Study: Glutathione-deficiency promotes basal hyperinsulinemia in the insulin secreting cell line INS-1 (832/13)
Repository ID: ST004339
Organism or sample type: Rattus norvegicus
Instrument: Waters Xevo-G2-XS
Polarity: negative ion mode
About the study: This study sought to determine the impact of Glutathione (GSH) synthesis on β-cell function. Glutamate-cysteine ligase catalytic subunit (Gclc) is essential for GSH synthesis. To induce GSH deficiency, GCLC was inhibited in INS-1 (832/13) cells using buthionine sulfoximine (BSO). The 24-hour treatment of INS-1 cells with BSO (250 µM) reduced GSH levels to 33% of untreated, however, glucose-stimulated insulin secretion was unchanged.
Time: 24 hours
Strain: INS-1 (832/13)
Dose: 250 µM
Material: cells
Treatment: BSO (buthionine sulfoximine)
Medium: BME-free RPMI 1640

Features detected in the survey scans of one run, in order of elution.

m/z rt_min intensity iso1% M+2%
489.274 0.57 6.4e3 - -
321.242 0.57 6.4e3 - -
176.929 0.57 5.9e3 - -
74.989 0.57 5.9e3 - -
408.025 0.57 5.2e3 - -
415.251 0.58 5.8e4 - -
613.338 0.58 5.1e4 38 -
429.078 0.58 4.0e4 - -
154.946 0.58 3.9e4 - -
172.956 0.58 3.2e4 - -
493.227 0.58 2.1e4 32 -
135.044 0.58 1.6e4 - -
76.969 0.58 1.5e4 - -
409.271 0.58 1.3e4 - -
209.988 0.58 1.0e4 - -
423.264 0.58 1.0e4 - -
202.053 0.58 8.7e3 - -
367.145 0.58 8.3e3 - -
178.032 0.58 6.2e3 - -
314.874 0.58 5.6e3 - -
998.696 0.58 5.6e3 - -
685.359 0.58 4.9e3 39 -
185.154 0.58 3.4e4 12 -
232.925 0.58 2.7e4 - -
150.001 0.58 1.8e4 - -
196.993 0.58 1.6e4 - -
501.135 0.58 1.4e4 37 -
295.226 0.58 1.2e4 - -
119.015 0.58 1.1e4 - -
256.962 0.58 9.9e3 - -
214.913 0.58 7.0e3 - -
178.982 0.58 5.6e3 - -
470.326 0.59 2.8e4 - -
153.981 0.59 2.1e4 - -
305.082 0.59 2.0e4 - -
110.974 0.59 1.9e4 - -
271.229 0.59 1.7e4 - -
469.309 0.59 1.3e4 - -
1042.711 0.59 7.8e3 59 -
461.247 0.59 7.7e3 - -
370.166 0.59 5.9e3 - -
185.026 0.60 7.8e4 8 -
442.296 0.60 2.1e4 - -
464.281 0.60 1.9e4 - -
462.265 0.60 1.7e4 - -
466.298 0.60 1.7e4 - -
687.336 0.60 1.4e4 38 19
499.307 0.60 1.3e4 34 -
460.344 0.60 8.6e3 - -
529.293 0.60 7.8e3 - -
1040.699 0.60 6.4e3 68 -
393.372 0.60 5.9e3 - -
371.059 0.60 4.0e4 18 -
434.235 0.60 3.9e4 30 -
146.964 0.60 2.4e4 - -
665.356 0.60 2.2e4 41 18
402.269 0.60 1.6e4 29 -
541.318 0.60 1.6e4 35 15
412.251 0.60 1.4e4 - -
361.310 0.60 9.8e3 - -
531.307 0.60 9.3e3 - -
438.264 0.60 7.6e3 - -
651.340 0.60 7.5e3 - -
432.312 0.60 5.9e3 - -
430.297 0.60 5.9e3 - -
188.038 0.61 5.5e4 8 5
410.235 0.61 4.7e4 22 -
367.355 0.61 4.4e4 21 -
359.294 0.61 3.9e4 22 -
218.097 0.61 3.2e4 15 -
363.326 0.61 2.3e4 23 -
414.267 0.61 1.0e4 - -
404.280 0.61 9.1e3 - -
424.171 0.61 6.5e3 - -
353.341 0.61 6.1e3 - -
645.327 0.61 5.6e3 - -
339.326 0.61 7.4e4 18 -
335.295 0.61 2.7e4 - -
319.262 0.61 1.7e4 - -
950.483 0.61 1.2e4 52 -
904.499 0.61 1.1e4 42 -
390.468 0.61 8.4e3 - -
318.151 0.61 7.7e3 - -
373.180 0.61 7.3e3 - -
423.253 0.61 5.4e3 - -
928.490 0.61 5.1e3 54 -
299.202 0.62 5.7e4 17 -
467.263 0.62 2.0e4 - -
661.517 0.62 9.2e3 - -
407.351 0.62 9.0e3 - -
637.514 0.62 8.8e3 - -
475.242 0.62 8.7e3 - -
659.500 0.62 8.6e3 - -
442.126 0.62 7.6e3 - -
425.128 0.62 6.2e3 - -
663.534 0.62 5.2e3 - -
303.549 0.62 7.1e4 - -
609.483 0.62 6.8e4 35 -
301.217 0.62 6.8e4 - -
607.469 0.62 5.0e4 37 -
631.467 0.62 4.1e4 39 -
295.263 0.62 4.1e4 18 -
653.459 0.62 2.8e4 41 -
286.439 0.62 2.4e4 - -
635.501 0.62 2.2e4 36 -
297.279 0.62 2.1e4 - -
327.558 0.62 2.1e4 - -
412.210 0.62 2.0e4 31 -
366.226 0.62 1.9e4 38 -
611.499 0.62 1.8e4 36 -
677.455 0.62 1.7e4 - -
371.218 0.62 1.5e4 24 -
291.233 0.62 1.2e4 - -
679.472 0.62 9.7e3 - -
615.530 0.62 8.7e3 - -
663.402 0.62 6.5e3 - -
661.387 0.62 6.3e3 - -
707.372 0.62 5.6e3 - -
656.476 0.62 5.6e3 - -
282.557 0.63 8.3e4 - -
633.484 0.63 5.9e4 37 -
285.441 0.63 5.8e4 - -
180.033 0.63 4.5e4 - -
368.241 0.63 3.1e4 - -
393.228 0.63 2.7e4 - -
470.208 0.63 2.7e4 39 -
629.460 0.63 2.3e4 51 -
286.550 0.63 2.2e4 - -
533.201 0.63 1.3e4 44 -
235.140 0.63 7.8e3 - -
473.282 0.63 6.6e3 - -
349.235 0.63 3.0e4 19 -
605.456 0.63 2.2e4 39 -
364.208 0.63 1.1e4 - -
891.739 0.63 9.0e3 56 -
893.757 0.63 6.9e3 54 -
583.468 0.64 6.4e4 36 -
351.251 0.64 4.3e4 19 -
889.724 0.64 7.1e3 55 -
926.481 0.64 5.5e3 59 -
93.032 0.64 4.8e4 6 -
228.069 0.64 3.7e4 10 -
581.455 0.64 3.7e4 37 -
280.540 0.64 2.6e4 - -
347.219 0.64 2.1e4 - -
376.251 0.64 1.2e4 - -
573.485 0.64 7.2e3 - -
575.500 0.64 6.2e3 - -
307.995 0.64 6.0e3 63 -
571.470 0.64 5.8e3 - -
235.136 0.64 5.5e3 - -
1171.762 0.64 5.4e3 65 48
377.250 0.64 4.8e3 - -
386.236 0.65 2.9e4 21 -
361.233 0.65 1.2e4 - -
577.455 0.65 4.9e3 - -
559.468 0.65 7.3e4 34 -
579.441 0.65 1.0e4 40 -
156.995 0.65 5.8e3 - -
199.133 0.65 5.8e3 - -
555.437 0.66 4.0e4 33 -
340.206 0.66 3.2e4 - -
547.469 0.66 1.0e4 36 -
174.022 0.66 8.5e3 - -
839.712 0.66 7.6e3 - -
275.202 0.66 6.2e3 - -
384.218 0.66 5.9e3 - -
545.452 0.66 5.1e3 - -
345.205 0.66 4.9e3 - -
360.222 0.66 6.4e4 - -
257.382 0.66 6.3e4 - -
531.438 0.66 5.7e4 31 -
253.504 0.66 4.5e4 - -
337.234 0.66 4.1e4 20 -
811.679 0.66 1.6e4 51 -
468.217 0.66 1.5e4 36 -
348.222 0.66 1.4e4 - -
601.444 0.66 1.1e4 - -
549.428 0.66 1.0e4 - -
436.295 0.66 8.3e3 34 -
151.039 0.66 7.2e3 - -
373.198 0.66 6.6e3 - -
461.290 0.66 5.7e3 - -
196.992 0.66 5.0e3 - -
249.032 0.67 7.0e4 12 -
193.088 0.67 2.1e4 - -
519.439 0.67 1.6e4 - -
483.166 0.67 1.1e4 - -
321.203 0.67 9.8e3 - -
731.598 0.67 8.1e3 48 -
172.957 0.67 7.2e3 - -
673.320 0.67 7.1e3 44 -
385.296 0.67 6.3e3 - -
933.494 0.67 5.4e3 - -
334.205 0.67 6.1e4 21 -
332.173 0.67 3.7e4 33 -
867.816 0.67 3.4e4 - -
1097.742 0.67 3.0e4 60 -
239.201 0.67 2.8e4 - -
182.044 0.67 2.3e4 - -
